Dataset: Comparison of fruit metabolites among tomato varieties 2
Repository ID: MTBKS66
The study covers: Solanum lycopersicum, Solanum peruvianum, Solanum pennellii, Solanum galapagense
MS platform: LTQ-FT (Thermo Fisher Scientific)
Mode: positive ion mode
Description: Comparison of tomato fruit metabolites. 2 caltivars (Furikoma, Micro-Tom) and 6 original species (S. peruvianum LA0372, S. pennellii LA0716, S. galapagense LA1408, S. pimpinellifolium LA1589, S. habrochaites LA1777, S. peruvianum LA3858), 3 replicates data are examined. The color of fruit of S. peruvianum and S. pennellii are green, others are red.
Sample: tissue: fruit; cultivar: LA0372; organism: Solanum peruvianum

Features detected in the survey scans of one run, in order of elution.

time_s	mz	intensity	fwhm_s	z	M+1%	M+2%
728	526.202	4.2e4	6	-	-	-
730	142.097	1.5e4	29	-	-	-
731	198.185	1.4e4	26	-	-	-
733	609.310	6.4e3	15	-	-	-
735	380.300	2.2e4	8	-	-	-
736	179.118	5.0e4	9	-	-	-
738	266.232	2.0e4	9	-	-	-
738	551.350	9.6e3	8	-	-	-
740	207.159	1.2e4	22	-	-	-
742	142.097	1.6e4	13	-	-	-
742	324.207	1.2e4	48	-	-	-
742	810.932	8.9e3	33	-	-	-
744	382.029	9.2e3	42	-	-	-
748	296.116	2.7e4	9	-	-	-
748	195.088	2.1e4	29	-	-	-
748	252.217	1.1e4	103	-	-	-
748	391.284	1.1e4	70	-	-	-
748	311.134	6.2e3	11	-	-	-
749	239.212	6.0e3	42	-	-	-
751	198.185	1.3e4	7	-	-	-
751	308.000	1.1e4	48	-	-	-
753	379.039	3.7e4	18	-	-	-
753	204.087	1.1e4	6	-	-	-
755	253.128	1.6e4	7	-	-	-
755	142.097	1.6e4	15	-	-	-
755	607.264	4.9e3	42	-	-	-
759	294.264	2.7e4	24	-	-	-
759	198.185	1.4e4	30	-	-	-
759	541.281	1.1e4	61	-	-	-
761	267.107	1.7e4	10	-	-	-
761	284.134	1.1e4	15	-	-	-
761	819.414	7.3e3	12	-	-	-
763	195.088	1.8e4	26	-	-	-
763	346.113	1.7e4	10	-	-	-
763	142.097	1.6e4	8	-	-	-
763	224.186	9.2e3	31	-	-	-
763	378.139	8.2e3	16	-	-	-
763	1123.679	6.1e3	24	-	-	-
765	207.159	8.8e3	18	-	-	-
767	266.232	3.0e4	32	-	-	-
